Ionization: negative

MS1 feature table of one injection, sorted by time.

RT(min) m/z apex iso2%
9.69 496.141 6.1e3 -
9.69 518.123 5.3e3 -
9.69 368.997 4.0e3 -
9.69 230.991 2.7e3 -
9.69 404.956 2.1e3 -
9.69 283.005 1.9e3 -
9.69 406.953 1.8e3 -
9.69 298.979 1.7e3 -
9.69 617.008 1.4e3 -
9.69 344.976 1.1e3 -
9.73 525.184 5.3e3 -
9.73 583.189 2.7e3 -
9.73 450.952 1.1e3 -
9.78 423.152 1.1e4 -
9.78 378.098 2.0e3 -
9.78 491.139 1.8e3 -
9.78 597.116 1.6e3 -
9.78 641.196 1.3e3 -
9.92 207.060 2.8e3 -
9.92 345.083 1.5e3 -
9.92 304.921 1.5e3 -
9.97 943.318 3.0e3 -
10.02 496.125 1.4e3 -
10.11 160.957 3.4e3 -
10.11 348.920 2.6e3 -
10.11 570.070 2.5e3 -
10.11 432.065 2.1e3 -
10.11 590.055 2.1e3 -
10.11 1213.681 1.9e3 29
10.11 350.918 1.6e3 -
10.11 592.052 1.5e3 -
10.11 668.254 1.4e3 -
10.11 464.908 1.2e3 -
10.11 1321.660 1.1e3 -
10.16 288.947 4.6e3 19
10.16 354.937 2.3e3 -
10.16 302.924 2.2e3 -
10.16 462.911 2.2e3 -
10.16 484.078 1.8e3 -
10.16 379.035 1.7e3 -
10.16 356.935 1.6e3 -
10.16 460.914 1.5e3 -
10.16 728.388 1.1e3 -
10.16 1319.658 1.1e3 -
10.16 384.080 1.0e3 -
10.22 416.090 8.9e3 -
10.22 697.174 1.9e3 -
10.32 349.106 4.3e3 -
10.32 727.384 3.1e3 -
10.32 444.091 1.7e3 -
10.32 478.061 1.6e3 -
10.32 649.368 1.2e3 -
10.38 286.950 7.3e3 -
10.38 568.073 3.8e3 -
10.38 242.944 1.3e3 -
10.38 174.052 1.2e3 -
10.38 370.911 1.1e3 -
10.42 207.051 1.2e3 -
10.52 310.979 2.2e3 -
10.52 262.994 1.7e3 -
10.52 362.993 1.4e3 -
10.52 841.416 1.2e3 -
10.52 378.966 1.1e3 -
10.56 446.987 1.0e4 -
10.56 576.128 8.1e3 -
10.56 448.984 6.7e3 -
10.56 288.997 6.0e3 -
10.56 675.012 4.1e3 -
10.56 295.005 3.6e3 -
10.56 227.017 1.7e3 -
10.56 508.958 1.4e3 -
10.56 692.986 1.4e3 -
10.56 715.004 1.2e3 -
10.59 425.005 6.0e3 -
10.59 427.002 3.9e3 -
10.59 677.009 2.3e3 -
10.59 486.982 2.0e3 -
10.59 517.013 1.8e3 -
10.59 249.000 1.6e3 -
10.59 207.040 1.6e3 -
10.59 678.044 1.5e3 -
10.59 485.972 1.5e3 -
10.63 655.081 1.5e4 22
10.63 1035.366 1.3e4 16
10.63 819.433 1.3e4 13
10.63 867.129 1.3e4 11
10.63 173.009 1.2e4 -
10.63 883.097 1.2e4 12
10.63 216.531 9.2e3 -
10.63 861.112 8.1e3 -
10.63 889.111 7.5e3 -
10.63 905.082 6.5e3 -
10.63 671.041 5.6e3 -
10.63 401.034 5.4e3 -
10.63 419.045 4.9e3 -
10.63 144.354 4.5e3 -
10.63 205.540 4.5e3 -
10.63 435.037 3.6e3 -
10.63 899.066 3.5e3 -
10.63 693.020 3.0e3 -
10.63 663.060 2.9e3 -
10.63 668.994 2.7e3 -
10.63 102.518 2.7e3 -
10.63 464.998 2.5e3 -
10.63 1111.127 2.4e3 -
10.63 531.037 2.4e3 -
10.63 921.051 2.2e3 -
10.63 330.543 2.1e3 -
10.63 303.012 2.1e3 -
10.63 224.518 2.0e3 -
10.63 647.070 1.9e3 -
10.63 501.048 1.8e3 -
10.63 308.942 1.8e3 -
10.63 782.170 1.8e3 -
10.63 137.027 1.8e3 -
10.63 471.992 1.7e3 -
10.63 512.987 1.7e3 -
10.63 1095.153 1.6e3 -
10.63 1047.460 1.6e3 -
10.63 514.984 1.5e3 -
10.63 693.041 1.5e3 -
10.63 547.152 1.4e3 -
10.63 327.536 1.4e3 -
10.63 306.944 1.4e3 -
10.63 911.093 1.3e3 -
10.63 509.055 1.3e3 -
10.63 641.051 1.0e3 -
10.63 473.001 1.0e3 -
10.66 471.015 7.5e3 -
10.66 683.067 5.6e3 -
10.66 692.014 3.0e3 -
10.66 699.042 2.7e3 -
10.66 492.998 2.2e3 -
10.66 586.172 1.9e3 -
10.66 1305.729 1.7e3 -
10.66 1057.348 1.7e3 -
10.66 804.153 1.6e3 -
10.66 798.138 1.4e3 -
10.66 449.988 1.3e3 -
10.66 457.019 1.1e3 -
10.66 510.955 1.1e3 -
10.66 1149.079 1.1e3 -
10.66 324.985 1.1e3 -
10.69 644.116 1.1e3 -
10.73 288.988 2.6e3 -
10.73 462.961 2.4e3 75
10.73 690.988 1.5e3 -
10.73 897.022 1.2e3 -
10.73 435.018 1.2e3 -
10.76 356.975 2.6e3 -
10.76 450.981 1.1e3 -
10.80 274.026 1.6e3 -
10.84 670.033 3.3e3 -
10.84 447.991 2.0e3 -
10.84 670.991 1.7e3 -
10.84 898.059 1.4e3 -
10.84 927.065 1.2e3 -
10.84 491.019 1.2e3 -
10.84 143.035 1.0e3 -
10.88 463.990 6.9e3 -
10.88 495.031 5.6e3 -
10.88 334.994 4.6e3 -
10.88 477.024 3.6e3 -
10.88 102.518 3.5e3 -
10.88 303.952 2.2e3 -
10.88 356.984 1.5e3 -
10.91 341.010 2.5e3 -
10.91 592.102 1.9e3 -
10.95 468.969 1.2e3 -
11.03 291.109 1.7e3 -
11.08 464.099 1.8e3 -
11.13 293.124 1.4e3 -
11.18 304.921 1.2e3 -
11.24 174.052 1.3e3 -
11.34 174.956 1.0e3 -
11.39 380.157 1.0e4 -
11.39 448.144 1.2e3 -
11.43 357.089 6.5e3 -
11.43 302.924 1.9e3 -
11.43 249.125 1.3e3 -
11.48 432.064 1.8e3 -
11.48 174.052 1.3e3 -
11.53 264.968 6.1e3 -
11.62 479.141 1.4e3 -
11.67 947.350 1.1e3 -
11.81 345.083 1.3e4 -
11.81 299.077 5.3e3 -
11.81 367.065 2.3e3 -
11.81 519.047 2.2e3 -
11.81 648.188 1.7e3 -
11.81 413.071 1.7e3 -
11.81 521.044 1.4e3 -
11.86 162.954 2.4e3 -
11.86 329.085 2.0e3 -
11.86 409.045 1.3e3 -
11.86 261.098 1.3e3 -
11.91 300.047 4.1e3 -
11.91 362.017 2.5e3 -
11.91 408.021 2.4e3 -
11.91 164.072 2.1e3 -
